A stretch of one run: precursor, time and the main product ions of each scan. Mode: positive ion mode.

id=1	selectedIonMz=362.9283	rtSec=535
90.9763 [25] 158.9666 [60] 159.0022 [44] 165.0438 [25] 226.9530 [100]
246.9046 [34] 250.0857 [30] 277.2150 [34] 278.9108 [40] 297.1374 [15]
300.8920 [18] 301.1406 [40] 301.2097 [50] 301.8766 [41] 323.2235 [45]
341.2473 [29] 360.3187 [31] 361.1654 [34] 361.3130 [23]

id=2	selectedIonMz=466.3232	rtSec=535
141.1677 [25] 150.1303 [17] 194.0919 [26] 226.9506 [25] 262.9204 [26]
264.9671 [20] 291.1947 [20] 319.2854 [23] 329.2471 [30] 330.2551 [25]
338.8690 [26] 341.2471 [20] 349.2419 [20] 359.2466 [21] 376.2905 [20]
395.1483 [23] 397.2836 [27] 397.3709 [21] 444.3373 [19] 463.3732 [24]
464.3033 [32] 466.3237 [100]

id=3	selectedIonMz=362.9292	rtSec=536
131.0006 [72] 158.9637 [86] 184.0712 [79] 200.9528 [64] 264.2808 [16]
277.1388 [65] 282.8734 [57] 300.8816 [100] 323.2163 [76] 351.2681 [64]
361.3243 [50]

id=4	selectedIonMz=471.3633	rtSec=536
110.0977 [50] 132.1031 [53] 135.0033 [48] 137.0576 [61] 140.1079 [51]
141.1062 [43] 158.0625 [46] 158.9696 [48] 159.0700 [54] 174.0954 [43]
214.1517 [62] 220.0781 [46] 226.9841 [46] 268.3023 [100] 309.2763 [48]
312.2753 [76] 322.3403 [47] 326.2936 [54] 327.2938 [59] 328.3026 [45]
351.2569 [69] 426.3333 [46]

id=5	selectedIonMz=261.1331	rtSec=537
130.9960 [51] 175.0636 [100] 175.8355 [17] 178.0062 [12] 205.1357 [61]
217.9340 [56] 248.1319 [35] 253.9560 [38]

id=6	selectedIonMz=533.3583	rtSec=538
127.0648 [21] 138.0540 [100] 139.0606 [33] 186.0738 [37] 187.0778 [29]
204.0900 [47] 226.9631 [28] 253.2682 [21] 262.9236 [28] 264.2714 [30]
264.9315 [20] 282.2812 [20] 329.2357 [25] 333.2687 [22] 399.2058 [20]
434.7284 [29] 450.8129 [28] 463.2789 [25] 465.2188 [21] 520.5093 [25]
521.5396 [26] 531.3245 [21]

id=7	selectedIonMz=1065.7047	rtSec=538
138.0543 [15] 162.0685 [17] 204.0895 [56] 205.0892 [13] 313.6844 [13]
366.1367 [27] 366.1763 [17] 367.1447 [14] 425.3025 [12] 502.5000 [25]
520.5093 [100] 521.5175 [17] 522.5281 [19] 538.5165 [19] 682.5553 [29]
683.5697 [13] 702.5582 [12] 793.5513 [13] 844.6629 [15] 922.3508 [13]
928.7142 [12] 1047.6948 [12]

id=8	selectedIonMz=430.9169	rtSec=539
158.9658 [100] 180.0032 [30] 181.0273 [51] 181.0863 [11] 199.9694 [26]
209.0766 [18] 225.2603 [22] 226.9555 [27] 279.9022 [42] 300.8850 [14]
301.8974 [43] 303.0916 [24] 311.2971 [30] 313.2087 [25] 322.8622 [22]
346.2099 [36] 429.2517 [11]

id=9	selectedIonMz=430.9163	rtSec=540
158.9657 [100] 164.0839 [19] 166.9824 [20] 209.0738 [28] 226.9506 [24]
229.7630 [9] 249.0607 [28] 263.9347 [17] 300.8988 [34] 311.2979 [49]
322.2224 [23] 325.3057 [22] 358.2289 [22] 391.1785 [29] 421.9804 [19]
428.3286 [29] 429.3342 [27]

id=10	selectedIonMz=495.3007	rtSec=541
98.9831 [13] 109.1039 [12] 158.9671 [11] 221.1807 [10] 224.1773 [10]
224.9049 [10] 226.9541 [16] 242.9117 [12] 243.9488 [14] 249.1173 [18]
280.9220 [15] 293.0928 [10] 315.2231 [12] 339.8736 [15] 358.1422 [14]
384.8450 [14] 413.2809 [13] 421.2203 [14] 449.2782 [12] 450.3102 [17]
493.3383 [12] 495.3030 [100]

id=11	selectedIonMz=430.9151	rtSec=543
109.0997 [49] 110.1040 [22] 131.0712 [24] 146.0255 [23] 149.1322 [22]
158.9640 [100] 226.9565 [46] 274.0925 [21] 278.9075 [26] 282.8734 [16]
283.1144 [24] 300.8885 [19] 311.3342 [26] 312.2936 [14] 313.3249 [9]
315.1312 [6] 357.2314 [19] 358.2778 [23] 361.2184 [19] 366.8724 [19]
429.3225 [30]

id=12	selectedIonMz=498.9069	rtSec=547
132.9898 [19] 137.1158 [27] 158.9644 [85] 158.9922 [14] 159.9673 [18]
172.1185 [19] 181.0862 [13] 211.1045 [22] 226.9530 [100] 227.9536 [13]
237.1092 [21] 241.9263 [17] 300.8988 [16] 322.8737 [22] 361.3092 [16]
413.2041 [23] 415.1603 [23] 425.2409 [15] 465.3330 [14] 495.5599 [23]
497.2759 [14] 497.3736 [19]

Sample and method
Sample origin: Homo sapiens
Acquired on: maXis
Preparation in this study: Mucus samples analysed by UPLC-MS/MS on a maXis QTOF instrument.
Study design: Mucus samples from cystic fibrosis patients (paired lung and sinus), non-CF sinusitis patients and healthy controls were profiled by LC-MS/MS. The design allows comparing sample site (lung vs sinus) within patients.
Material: sinus mucus
Study: CF sinusitis samples
Repository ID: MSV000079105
